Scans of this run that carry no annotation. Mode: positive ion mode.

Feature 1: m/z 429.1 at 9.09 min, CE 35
341.0,100
319.0,6
358.3,6
359.0,4
293.0,3

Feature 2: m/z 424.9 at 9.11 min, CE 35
159.0,100
406.9,11
331.0,8
310.5,4
311.3,3
405.8,2

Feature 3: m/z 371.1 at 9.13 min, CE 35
355.1,100
352.9,2
129.0,2
146.9,2
283.2,2

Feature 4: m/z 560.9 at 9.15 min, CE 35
543.3,100
447.0,71
542.6,60
424.9,55
446.2,27
467.2,26
496.6,23
502.3,19
424.1,17
481.7,14

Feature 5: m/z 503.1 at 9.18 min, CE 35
281.0,100
415.1,26
341.0,11
221.1,11
265.1,3
389.1,2
298.3,2

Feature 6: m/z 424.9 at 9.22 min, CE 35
158.9,100
310.8,16
406.7,13
330.5,5
407.7,4
331.1,4
424.9,2

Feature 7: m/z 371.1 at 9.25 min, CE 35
355.0,100
283.2,2
129.0,2
146.9,2

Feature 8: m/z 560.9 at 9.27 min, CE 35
447.0,100
424.8,78
467.0,70
544.1,38
542.7,34
541.0,33
159.0,25
445.8,17
466.0,13
195.2,11

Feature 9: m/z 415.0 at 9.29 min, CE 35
327.0,100
344.9,7
344.2,3
397.1,3
399.2,3

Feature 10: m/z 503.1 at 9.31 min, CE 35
281.1,100
415.1,29
341.1,10
221.0,9
298.7,8
264.9,3
358.5,2
485.0,2

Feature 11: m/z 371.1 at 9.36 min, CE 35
355.1,100
282.0,3
259.0,3
352.9,3
129.0,2

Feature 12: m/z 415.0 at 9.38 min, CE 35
326.9,100
344.8,10
399.0,5
396.9,3

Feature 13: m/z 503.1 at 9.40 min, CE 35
281.1,100
415.0,23
341.1,11
221.1,7
298.9,3
484.8,3

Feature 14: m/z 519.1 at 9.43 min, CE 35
281.0,100
503.0,50
405.0,24
500.9,16
501.9,9
425.0,8
341.0,7
298.2,5
286.2,4
299.2,4

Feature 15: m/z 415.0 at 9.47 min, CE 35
327.0,100
344.9,9
399.1,4
397.2,3

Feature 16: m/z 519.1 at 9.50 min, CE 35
281.1,100
503.1,45
405.0,22
502.5,18
425.2,11
501.2,10
500.4,7
299.1,7
519.1,7
422.4,5

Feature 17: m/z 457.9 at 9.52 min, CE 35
158.9,100
321.5,60
343.9,55
439.8,37
440.8,32
322.2,29
414.0,21
457.8,20
299.5,14
438.9,12

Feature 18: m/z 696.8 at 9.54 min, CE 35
561.0,100
560.4,14
582.8,10
679.6,9
406.3,3
678.3,2
567.1,2
599.5,2
272.3,2
476.3,2

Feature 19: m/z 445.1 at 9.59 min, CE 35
429.0,100
341.1,20
331.1,3
426.9,3
309.0,2
351.0,2

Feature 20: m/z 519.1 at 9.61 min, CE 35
281.0,100
503.0,52
405.0,22
298.2,14
501.1,12
404.2,11
502.2,9
296.9,8
425.2,6
415.1,5

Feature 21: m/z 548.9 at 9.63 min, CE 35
462.1,100
463.1,73
532.5,53
533.6,53
457.1,45
461.4,42
305.8,41
381.4,34
515.2,26
284.8,24

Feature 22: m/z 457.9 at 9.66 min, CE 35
159.0,100
322.1,55
344.1,48
439.9,38
343.3,23
439.2,21
413.8,19
363.1,19
321.2,16
441.0,16

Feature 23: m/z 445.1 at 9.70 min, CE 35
429.1,100
341.0,23
358.5,3
351.1,3
331.1,2

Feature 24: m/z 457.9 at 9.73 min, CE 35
322.0,100
344.0,78
439.8,72
159.0,64
438.8,41
441.1,40
320.6,26
443.1,23
363.9,22
343.2,13

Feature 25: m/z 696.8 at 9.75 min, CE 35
560.9,100
583.0,9
680.6,6
679.4,4
678.7,4
696.7,3
582.2,3
406.4,2
665.7,2

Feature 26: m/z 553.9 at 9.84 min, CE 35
425.0,100
440.9,20
537.5,15
442.0,13
440.3,13
460.9,10
491.0,10
539.1,8
461.9,7
423.1,6

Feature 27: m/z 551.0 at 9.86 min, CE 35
462.0,100
463.0,71
436.8,42
532.7,35
245.3,21
534.2,18
369.1,17
457.2,16
520.9,16
454.3,15

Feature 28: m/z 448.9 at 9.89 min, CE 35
432.0,100
430.9,30
335.1,23
433.0,20
159.0,18
354.8,12
336.8,10
344.2,8
429.9,7
317.2,4

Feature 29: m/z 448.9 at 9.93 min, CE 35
432.0,100
430.8,22
433.2,17
335.0,11
159.0,10
334.1,9
343.0,9
355.2,7
430.2,6
280.9,6

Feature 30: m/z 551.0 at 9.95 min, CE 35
436.9,100
462.0,93
533.1,69
457.2,50
463.0,48
306.0,42
436.0,35
364.3,28
343.1,25
532.2,23

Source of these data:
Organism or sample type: Homo sapiens
Instrument: Thermo LTQ XL
Study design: In-gel proteomic characterization of pooled exercise-induced sweat to deepen coverage of the sweat protein content. Pooled sweat was separated on two SDS-PAGE gels with different loading (peptide-based vs protein-based), and gel slices were analysed.
Run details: material: sweat; fraction: gel slice D; method: gel loaded with 2ug_Protein; treatment: exercise on treadmill
Project: The in-gel proteomic characterization of exercise-induced sweat - (part III)
